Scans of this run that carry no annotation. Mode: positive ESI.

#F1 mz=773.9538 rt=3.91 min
peak	M/Z	Relative
1	480.282	1000
2	481.287	271
3	498.293	244
4	462.272	222
5	260.199	135
6	516.305	106
7	482.285	88
8	499.295	74
9	463.276	56
10	517.306	38

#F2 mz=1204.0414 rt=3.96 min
peak	M/Z	Relative
1	1031.601	1000
2	1032.611	443
3	480.282	264
4	1033.603	237
5	516.301	167
6	481.287	148
7	498.296	140
8	1034.604	90
9	517.313	80
10	688.332	42

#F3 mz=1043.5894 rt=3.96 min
peak	M/Z	Relative
1	480.281	1000
2	481.282	408
3	498.291	375
4	1031.603	292
5	516.306	204
6	1032.607	175
7	499.301	153
8	462.272	130
9	482.287	118
10	1033.614	108

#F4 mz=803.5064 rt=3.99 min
peak	M/Z	Relative
1	288.207	1000
2	289.210	104
3	480.285	103
4	481.290	60
5	126.023	45
6	462.278	40
7	337.265	35
8	498.298	25
9	175.120	23
10	518.190	19

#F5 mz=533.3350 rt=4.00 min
peak	M/Z	Relative
1	126.024	1000
2	518.239	777
3	462.273	537
4	337.256	485
5	159.119	338
6	480.286	337
7	355.273	320
8	519.235	286
9	500.221	255
10	481.285	224

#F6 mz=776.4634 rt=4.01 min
peak	M/Z	Relative
1	480.286	1000
2	481.289	307
3	462.275	215
4	498.297	214
5	482.287	92
6	516.308	73
7	463.277	68
8	499.301	68
9	126.024	36
10	337.258	32

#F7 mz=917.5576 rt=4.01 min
peak	M/Z	Relative
1	288.208	1000
2	480.288	487
3	289.207	218
4	481.294	193
5	498.298	154
6	803.503	123
7	293.140	121
8	402.264	76
9	403.253	67
10	808.451	65

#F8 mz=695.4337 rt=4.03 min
peak	M/Z	Relative
1	480.286	1000
2	359.269	788
3	462.276	434
4	481.287	321
5	357.256	296
6	126.026	164
7	498.298	159
8	360.270	152
9	360.240	133
10	361.252	132

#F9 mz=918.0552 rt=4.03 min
peak	M/Z	Relative
1	288.204	1000
2	480.280	989
3	293.138	422
4	498.301	370
5	481.284	356
6	462.277	280
7	803.502	279
8	294.185	161
9	516.327	152
10	289.205	135

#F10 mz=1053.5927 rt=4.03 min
peak	M/Z	Relative
1	480.286	1000
2	481.288	224
3	462.268	208
4	538.295	192
5	498.291	167
6	539.289	122
7	463.278	107
8	499.306	83
9	482.268	67
10	480.191	65

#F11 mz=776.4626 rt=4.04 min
peak	M/Z	Relative
1	480.285	1000
2	481.288	311
3	462.273	217
4	498.296	215
5	482.287	102
6	499.299	90
7	516.311	83
8	463.276	65
9	126.024	58
10	500.295	36

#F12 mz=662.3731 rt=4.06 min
peak	M/Z	Relative
1	294.182	1000
2	480.284	847
3	293.136	743
4	462.272	536
5	481.286	384
6	288.208	360
7	337.259	247
8	295.189	199
9	463.280	169
10	482.280	165

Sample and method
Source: Mus musculus
Instrument: maXis
Background: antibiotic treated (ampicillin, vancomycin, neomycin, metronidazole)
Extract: methanol-water (7:3)
Health: healthy
Material: jejunum
Treatment: vehicle gavage
Method: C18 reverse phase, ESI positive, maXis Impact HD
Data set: Antibiotic Mice All Tissue
MassIVE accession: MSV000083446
